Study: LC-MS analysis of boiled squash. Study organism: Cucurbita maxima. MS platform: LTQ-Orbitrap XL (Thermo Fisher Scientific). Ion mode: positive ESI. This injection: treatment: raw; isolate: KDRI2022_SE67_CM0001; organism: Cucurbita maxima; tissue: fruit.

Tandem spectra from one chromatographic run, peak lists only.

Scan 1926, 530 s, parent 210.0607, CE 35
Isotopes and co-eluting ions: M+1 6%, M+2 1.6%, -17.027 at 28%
[174.917, 9],
[192.853, 100]

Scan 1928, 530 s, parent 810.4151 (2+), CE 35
[308.253, 2],
[665.979, 12],
[679.943, 54],
[722.437, 16],
[727.701, 5],
[736.426, 100],
[787.831, 15],
[788.573, 4],
[792.745, 3],
[793.463, 6],
[801.685, 6],
[994.309, 5],
[1065.411, 10],
[1066.528, 3],
[1164.479, 25],
[1165.597, 7],
[1221.466, 12],
[1222.628, 4]

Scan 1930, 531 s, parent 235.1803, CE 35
[86.057, 100],
[87.133, 6]

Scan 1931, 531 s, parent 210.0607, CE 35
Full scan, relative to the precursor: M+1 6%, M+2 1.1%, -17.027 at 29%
[174.982, 10],
[192.849, 100]

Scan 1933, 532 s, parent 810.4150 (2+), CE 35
[666.113, 24],
[679.760, 49],
[680.520, 44],
[722.403, 15],
[723.213, 11],
[728.008, 8],
[736.334, 100],
[737.064, 72],
[788.050, 24],
[793.078, 9],
[793.984, 6],
[994.389, 6],
[1065.355, 15],
[1066.502, 6],
[1164.522, 32],
[1165.474, 16],
[1221.592, 17],
[1222.552, 8]

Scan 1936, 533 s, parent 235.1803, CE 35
[86.035, 100],
[87.060, 5]

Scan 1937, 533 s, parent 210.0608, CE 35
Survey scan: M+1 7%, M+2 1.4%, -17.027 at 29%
[175.025, 10],
[192.838, 100]

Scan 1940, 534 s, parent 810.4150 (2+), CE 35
[308.091, 3],
[665.966, 16],
[679.937, 55],
[722.479, 14],
[727.715, 5],
[736.462, 100],
[787.943, 17],
[792.737, 3],
[793.470, 5],
[801.664, 6],
[994.314, 6],
[1065.391, 11],
[1066.450, 3],
[1164.453, 25],
[1165.472, 6],
[1221.450, 10],
[1222.586, 3]

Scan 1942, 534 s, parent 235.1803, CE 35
[86.058, 100],
[87.146, 5]

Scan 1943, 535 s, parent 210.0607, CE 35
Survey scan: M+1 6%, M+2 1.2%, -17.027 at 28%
[175.009, 10],
[192.887, 100]

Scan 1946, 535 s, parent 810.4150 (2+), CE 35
[308.188, 3],
[456.167, 2],
[538.203, 2],
[666.022, 15],
[679.753, 46],
[680.423, 11],
[722.474, 13],
[727.675, 5],
[736.441, 100],
[787.980, 16],
[793.125, 7],
[801.656, 5],
[994.394, 4],
[1065.404, 11],
[1164.437, 25],
[1165.532, 5],
[1221.546, 12],
[1222.608, 3]

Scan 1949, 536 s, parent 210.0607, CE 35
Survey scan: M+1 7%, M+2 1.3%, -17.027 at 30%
[174.971, 10],
[192.889, 100]

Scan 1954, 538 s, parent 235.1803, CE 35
[86.038, 100],
[87.070, 5]

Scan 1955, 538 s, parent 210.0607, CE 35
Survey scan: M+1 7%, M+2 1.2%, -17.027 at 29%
[174.989, 9],
[192.865, 100]

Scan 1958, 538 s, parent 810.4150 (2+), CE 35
[665.850, 13],
[679.946, 52],
[722.361, 11],
[723.088, 4],
[727.536, 3],
[736.463, 100],
[787.807, 9],
[788.439, 5],
[793.436, 7],
[801.387, 3],
[802.018, 3],
[994.374, 5],
[1065.385, 10],
[1066.511, 3],
[1164.434, 21],
[1165.456, 8],
[1221.509, 10],
[1222.563, 3]

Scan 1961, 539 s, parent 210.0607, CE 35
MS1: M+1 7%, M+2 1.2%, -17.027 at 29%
[174.929, 10],
[192.851, 100]

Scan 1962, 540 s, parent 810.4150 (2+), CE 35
[666.052, 23],
[671.481, 5],
[680.070, 87],
[680.932, 11],
[722.625, 25],
[723.458, 5],
[727.729, 10],
[736.282, 94],
[736.996, 100],
[788.140, 30],
[793.407, 12],
[994.332, 5],
[1065.508, 17],
[1066.467, 6],
[1164.501, 32],
[1165.507, 21],
[1221.515, 15],
[1222.535, 13]

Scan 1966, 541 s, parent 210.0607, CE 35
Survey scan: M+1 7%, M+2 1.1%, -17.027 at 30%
[174.924, 9],
[192.854, 100]

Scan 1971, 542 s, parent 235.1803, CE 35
[86.022, 100],
[87.057, 6]

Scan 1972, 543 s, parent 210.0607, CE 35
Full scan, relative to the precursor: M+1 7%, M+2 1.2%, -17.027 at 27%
[174.932, 10],
[192.879, 100]

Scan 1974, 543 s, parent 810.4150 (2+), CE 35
[665.826, 8],
[666.605, 9],
[680.072, 50],
[681.026, 7],
[722.304, 7],
[722.925, 6],
[727.661, 6],
[736.562, 100],
[737.558, 14],
[788.076, 18],
[788.973, 4],
[793.447, 9],
[1065.419, 8],
[1066.517, 5],
[1164.456, 19],
[1165.529, 11],
[1221.540, 7],
[1222.428, 5]

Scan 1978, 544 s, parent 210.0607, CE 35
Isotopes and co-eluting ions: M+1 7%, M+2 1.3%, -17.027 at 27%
[174.938, 10],
[192.813, 100]

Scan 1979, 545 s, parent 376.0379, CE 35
[307.941, 100],
[308.897, 3]

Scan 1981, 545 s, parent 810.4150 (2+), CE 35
[308.197, 3],
[665.740, 9],
[666.442, 5],
[679.915, 57],
[722.403, 14],
[727.604, 4],
[736.446, 100],
[787.781, 13],
[788.500, 4],
[793.135, 9],
[801.718, 7],
[994.367, 5],
[1065.490, 9],
[1066.448, 3],
[1164.436, 27],
[1165.551, 8],
[1221.500, 14],
[1222.553, 5]

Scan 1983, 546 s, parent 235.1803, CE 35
[86.041, 100],
[87.150, 6]

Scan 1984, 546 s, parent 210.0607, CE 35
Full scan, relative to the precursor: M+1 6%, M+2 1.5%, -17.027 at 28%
[174.977, 9],
[192.830, 100]

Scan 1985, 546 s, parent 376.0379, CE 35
[307.967, 100],
[309.068, 4]

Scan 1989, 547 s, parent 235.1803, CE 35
[86.034, 100],
[87.087, 5]

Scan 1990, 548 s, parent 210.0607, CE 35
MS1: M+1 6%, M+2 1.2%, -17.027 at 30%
[174.899, 10],
[192.892, 100]

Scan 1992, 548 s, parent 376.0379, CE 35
[307.935, 100],
[308.932, 7]

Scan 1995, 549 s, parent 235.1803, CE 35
[86.070, 100],
[87.137, 6]

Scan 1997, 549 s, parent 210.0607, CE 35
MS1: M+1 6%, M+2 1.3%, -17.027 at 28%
[174.926, 10],
[192.824, 100]

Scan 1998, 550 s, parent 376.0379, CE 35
[307.974, 100],
[308.974, 6]

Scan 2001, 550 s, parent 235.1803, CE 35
[86.038, 100]

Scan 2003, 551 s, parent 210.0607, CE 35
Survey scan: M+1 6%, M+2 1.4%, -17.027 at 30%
[174.890, 10],
[192.860, 100]

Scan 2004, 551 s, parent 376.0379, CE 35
[308.006, 100],
[309.066, 3]

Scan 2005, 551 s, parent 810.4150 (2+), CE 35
[308.223, 3],
[665.981, 16],
[679.933, 50],
[722.481, 13],
[727.597, 5],
[736.464, 100],
[787.964, 17],
[793.065, 7],
[801.396, 4],
[802.091, 3],
[994.370, 5],
[1065.487, 7],
[1066.435, 2],
[1164.510, 24],
[1165.505, 7],
[1221.464, 10],
[1222.503, 3],
[1358.571, 3]

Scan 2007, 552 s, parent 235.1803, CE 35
[86.053, 100],
[87.077, 6]

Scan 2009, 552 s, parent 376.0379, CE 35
[307.947, 100],
[309.038, 8]

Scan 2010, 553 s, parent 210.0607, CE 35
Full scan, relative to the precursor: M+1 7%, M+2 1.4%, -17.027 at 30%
[175.013, 10],
[192.848, 100]

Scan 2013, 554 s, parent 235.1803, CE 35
[86.038, 100],
[87.074, 6]

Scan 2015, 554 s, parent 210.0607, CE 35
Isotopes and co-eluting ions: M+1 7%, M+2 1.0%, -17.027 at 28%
[174.953, 10],
[192.885, 100]

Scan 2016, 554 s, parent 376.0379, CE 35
[307.915, 100],
[309.071, 3]

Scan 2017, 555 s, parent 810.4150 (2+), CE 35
[308.303, 3],
[665.919, 14],
[671.246, 2],
[679.931, 53],
[722.562, 13],
[727.753, 5],
[736.455, 100],
[788.007, 18],
[792.778, 5],
[793.567, 5],
[801.699, 6],
[994.375, 5],
[1065.452, 11],
[1164.486, 23],
[1165.498, 7],
[1221.482, 12],
[1222.574, 3]

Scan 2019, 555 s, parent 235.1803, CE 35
[86.045, 100],
[87.095, 5]

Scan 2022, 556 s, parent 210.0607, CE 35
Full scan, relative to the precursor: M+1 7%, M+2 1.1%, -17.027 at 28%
[174.930, 9],
[192.882, 100]

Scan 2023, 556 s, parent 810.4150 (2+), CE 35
[308.123, 3],
[665.821, 11],
[666.491, 4],
[679.914, 61],
[722.522, 15],
[727.725, 7],
[736.483, 100],
[787.837, 15],
[788.479, 4],
[793.072, 9],
[801.653, 7],
[994.360, 6],
[1065.364, 11],
[1066.469, 3],
[1164.481, 29],
[1165.644, 6],
[1221.515, 12],
[1222.599, 3]

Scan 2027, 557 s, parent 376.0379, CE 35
[307.938, 100],
[308.927, 7]

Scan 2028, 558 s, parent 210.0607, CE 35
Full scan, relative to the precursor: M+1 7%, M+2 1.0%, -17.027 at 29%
[174.978, 10],
[192.845, 100]

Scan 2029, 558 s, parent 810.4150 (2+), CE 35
[308.219, 2],
[666.077, 14],
[679.808, 44],
[680.416, 13],
[722.358, 12],
[722.996, 4],
[727.546, 5],
[736.445, 100],
[787.760, 13],
[788.492, 4],
[793.147, 10],
[801.583, 6],
[994.282, 6],
[1065.416, 11],
[1164.425, 22],
[1165.562, 7],
[1221.523, 11],
[1222.558, 3]

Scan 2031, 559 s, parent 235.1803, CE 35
[86.042, 100],
[87.054, 5]

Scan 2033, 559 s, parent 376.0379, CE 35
[307.970, 100],
[309.018, 7]

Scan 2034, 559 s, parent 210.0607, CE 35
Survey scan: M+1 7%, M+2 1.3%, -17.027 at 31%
[174.920, 10],
[192.880, 100]

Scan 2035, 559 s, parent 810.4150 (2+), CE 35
[308.284, 3],
[456.239, 2],
[665.984, 14],
[679.947, 56],
[722.644, 15],
[727.989, 3],
[736.465, 100],
[787.986, 21],
[792.750, 4],
[793.473, 8],
[801.799, 5],
[994.395, 6],
[1065.417, 11],
[1066.417, 2],
[1164.469, 24],
[1165.514, 8],
[1221.407, 12],
[1222.471, 5]

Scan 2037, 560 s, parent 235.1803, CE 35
[86.014, 100],
[87.093, 5]

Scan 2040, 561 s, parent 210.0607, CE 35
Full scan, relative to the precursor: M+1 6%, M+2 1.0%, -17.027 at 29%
[174.974, 9],
[192.872, 100]

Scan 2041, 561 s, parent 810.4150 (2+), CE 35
[308.184, 3],
[665.974, 14],
[679.905, 54],
[722.490, 14],
[727.699, 5],
[736.444, 100],
[787.810, 12],
[788.413, 3],
[793.186, 7],
[801.709, 4],
[994.341, 5],
[1065.439, 10],
[1164.500, 26],
[1165.485, 6],
[1221.481, 12],
[1222.556, 3]

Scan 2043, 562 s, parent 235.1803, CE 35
[86.039, 100],
[87.062, 5]

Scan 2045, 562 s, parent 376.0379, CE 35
[307.993, 100],
[309.094, 3]

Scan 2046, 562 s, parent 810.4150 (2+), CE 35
[665.880, 12],
[666.621, 9],
[680.005, 79],
[680.997, 12],
[722.777, 21],
[727.783, 6],
[736.359, 100],
[737.013, 66],
[787.769, 13],
[788.439, 11],
[793.115, 10],
[994.351, 7],
[1065.475, 14],
[1066.478, 5],
[1164.455, 31],
[1165.589, 16],
[1221.468, 15],
[1222.544, 8]

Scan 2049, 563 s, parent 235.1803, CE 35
[86.065, 100],
[87.053, 5]

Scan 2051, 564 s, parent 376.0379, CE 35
[307.909, 100],
[308.958, 3]

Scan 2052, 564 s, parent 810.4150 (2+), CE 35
[665.852, 15],
[666.587, 12],
[680.020, 81],
[680.982, 11],
[722.629, 22],
[727.616, 8],
[736.355, 100],
[737.026, 70],
[787.785, 14],
[788.585, 13],
[793.609, 10],
[1065.406, 14],
[1066.536, 8],
[1164.483, 29],
[1165.465, 17],
[1166.520, 6],
[1221.551, 17],
[1222.577, 7]

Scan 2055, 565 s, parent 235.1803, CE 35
[86.055, 100],
[87.052, 5]

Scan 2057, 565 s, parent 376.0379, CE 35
[307.988, 100],
[309.092, 4]

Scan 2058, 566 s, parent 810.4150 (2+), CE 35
[666.108, 21],
[679.826, 46],
[680.565, 48],
[722.441, 13],
[723.172, 15],
[727.762, 9],
[736.391, 100],
[737.056, 76],
[787.846, 15],
[788.690, 14],
[793.211, 8],
[994.401, 7],
[1065.407, 12],
[1066.465, 7],
[1164.510, 30],
[1165.485, 20],
[1221.449, 15],
[1222.520, 8]

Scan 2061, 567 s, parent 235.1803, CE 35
[86.051, 100],
[87.149, 5]

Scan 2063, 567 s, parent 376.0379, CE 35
[307.953, 100],
[308.993, 4]

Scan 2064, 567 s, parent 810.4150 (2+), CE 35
[666.345, 20],
[679.773, 48],
[680.498, 40],
[722.395, 12],
[723.114, 12],
[728.232, 5],
[736.329, 100],
[737.061, 78],
[788.021, 27],
[793.399, 13],
[994.369, 7],
[1065.423, 15],
[1066.425, 8],
[1164.510, 28],
[1165.478, 18],
[1166.373, 5],
[1221.451, 15],
[1222.479, 10]

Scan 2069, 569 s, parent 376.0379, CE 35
[307.950, 100],
[308.973, 8]

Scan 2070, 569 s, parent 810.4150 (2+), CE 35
[665.799, 5],
[666.478, 7],
[679.728, 27],
[680.576, 27],
[722.517, 10],
[723.377, 4],
[727.867, 5],
[736.549, 100],
[737.442, 14],
[788.082, 15],
[793.479, 7],
[994.448, 5],
[1065.403, 7],
[1066.515, 5],
[1164.481, 19],
[1165.520, 9],
[1221.538, 7],
[1222.585, 4]

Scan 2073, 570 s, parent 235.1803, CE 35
[86.073, 100],
[86.986, 6]

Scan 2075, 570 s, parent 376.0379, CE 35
[307.954, 100],
[308.987, 5]

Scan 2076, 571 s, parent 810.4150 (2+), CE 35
[666.055, 19],
[680.038, 85],
[680.993, 11],
[722.588, 18],
[727.610, 7],
[736.409, 100],
[737.048, 69],
[787.996, 22],
[788.872, 7],
[793.155, 12],
[994.493, 5],
[1065.281, 9],
[1066.419, 7],
[1164.566, 30],
[1165.497, 14],
[1166.450, 5],
[1221.531, 14],
[1222.566, 8]
